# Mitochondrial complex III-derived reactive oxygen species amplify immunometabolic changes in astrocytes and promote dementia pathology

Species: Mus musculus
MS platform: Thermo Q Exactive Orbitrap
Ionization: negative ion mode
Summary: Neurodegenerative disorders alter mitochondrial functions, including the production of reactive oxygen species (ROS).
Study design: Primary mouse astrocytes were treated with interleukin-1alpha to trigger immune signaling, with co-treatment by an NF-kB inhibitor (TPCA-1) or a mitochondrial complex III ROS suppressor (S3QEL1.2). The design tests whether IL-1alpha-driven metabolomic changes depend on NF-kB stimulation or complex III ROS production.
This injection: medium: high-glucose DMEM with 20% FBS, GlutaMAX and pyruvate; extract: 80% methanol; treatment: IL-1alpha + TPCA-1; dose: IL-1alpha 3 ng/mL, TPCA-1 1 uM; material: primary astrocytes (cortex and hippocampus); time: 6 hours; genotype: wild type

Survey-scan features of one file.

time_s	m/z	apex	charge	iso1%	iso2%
335	345.015	2.4e4	-	-	-
336	181.009	2.2e5	-	-	-
336	141.012	2.6e4	-	-	-
339	172.061	1.1e5	-	-	-
339	208.119	3.0e4	-	-	-
339	268.140	2.9e4	-	-	-
340	128.072	5.2e4	-	-	-
342	186.113	3.8e4	-	-	-
342	201.016	2.6e4	-	-	-
343	122.025	3.6e5	-	-	-
344	117.056	3.3e5	1	7	-
344	146.028	3.0e4	-	-	-
344	202.051	3.0e4	-	-	-
344	113.049	2.8e4	-	-	-
344	262.955	2.4e4	-	-	-
346	176.038	9.1e4	-	-	-
347	195.114	5.0e4	-	-	-
347	383.029	3.3e4	-	-	-
347	328.151	3.3e4	-	-	-
347	328.984	3.0e4	-	-	-
348	301.026	3.6e4	-	-	-
348	199.098	3.3e4	-	-	-
348	422.990	2.9e4	-	-	-
349	122.025	3.6e5	-	-	-
351	116.025	2.8e4	-	-	-
352	105.046	3.6e4	-	-	-
352	203.002	3.2e4	-	-	-
352	141.011	3.0e4	-	-	-
353	147.066	1.1e5	-	-	-
353	206.049	3.7e4	-	-	-
355	208.065	7.3e4	-	-	-
355	201.035	2.9e4	-	-	-
356	142.996	2.4e4	-	-	-
360	158.910	9.7e4	-	-	-
360	133.992	8.2e4	-	-	-
360	465.032	3.4e4	1	34	-
361	243.062	3.1e5	1	10	-
361	156.912	1.6e5	-	-	-
361	279.039	1.3e5	-	-	-
361	263.012	4.6e4	-	-	-
361	303.083	4.5e4	-	-	-
363	281.036	3.8e4	-	-	-
365	143.991	1.6e5	-	-	-
365	286.003	8.2e4	-	-	-
365	306.058	6.6e4	-	-	-
365	368.006	4.0e4	-	-	-
367	137.035	3.1e5	1	8	-
367	258.984	9.0e4	-	-	-
367	110.036	3.7e4	-	-	-
367	82.030	2.6e4	-	-	-
368	177.022	1.4e5	1	11	-
368	144.103	5.3e4	-	-	-
369	225.098	1.3e5	-	-	-
369	195.087	7.3e4	-	-	-
369	281.054	4.2e4	-	-	-
369	342.966	3.1e4	-	-	-
371	245.078	1.2e5	-	-	-
371	151.061	7.4e4	-	-	-
371	305.099	4.1e4	-	-	-
372	161.082	2.8e5	1	8	-
372	165.077	2.7e5	1	7	-
372	514.672	8.0e4	-	-	-
372	340.987	5.4e4	-	-	-
373	122.025	3.9e5	-	-	-
373	146.908	5.2e4	-	-	-
373	260.981	3.5e4	-	-	-
373	342.984	2.8e4	-	-	-
373	148.906	2.6e4	-	-	-
373	318.994	2.5e4	-	-	-
377	515.174	4.0e4	2	44	-
378	217.034	1.4e5	-	-	-
378	501.665	3.7e4	-	-	-
378	201.035	3.5e4	-	-	-
378	321.019	2.8e4	-	-	-
380	299.037	4.6e4	-	-	-
380	277.043	3.1e4	-	-	-
381	220.009	7.3e4	-	-	-
381	359.046	5.5e4	-	-	-
382	192.990	6.6e4	-	-	-
382	217.022	3.6e4	-	-	-
384	500.657	4.9e4	2	45	-
384	463.009	3.6e4	-	-	-
384	381.027	3.1e4	-	-	-
384	613.007	2.5e4	-	-	-
385	365.031	3.0e5	1	23	13
385	447.034	1.3e5	1	24	15
385	425.040	1.1e5	1	35	31
385	242.013	3.4e4	-	-	-
386	507.042	5.0e4	1	44	-
386	201.018	4.1e4	-	-	-
386	222.044	3.3e4	-	-	-
388	381.005	4.3e4	-	-	-
388	531.004	3.7e4	-	-	-
388	529.037	3.0e4	-	-	-
389	262.093	3.6e4	-	-	-
389	320.971	2.4e4	-	-	-
390	226.083	4.0e4	-	-	-
392	322.114	6.8e4	-	-	-
392	379.003	2.8e4	-	-	-
394	357.061	1.6e5	1	20	-
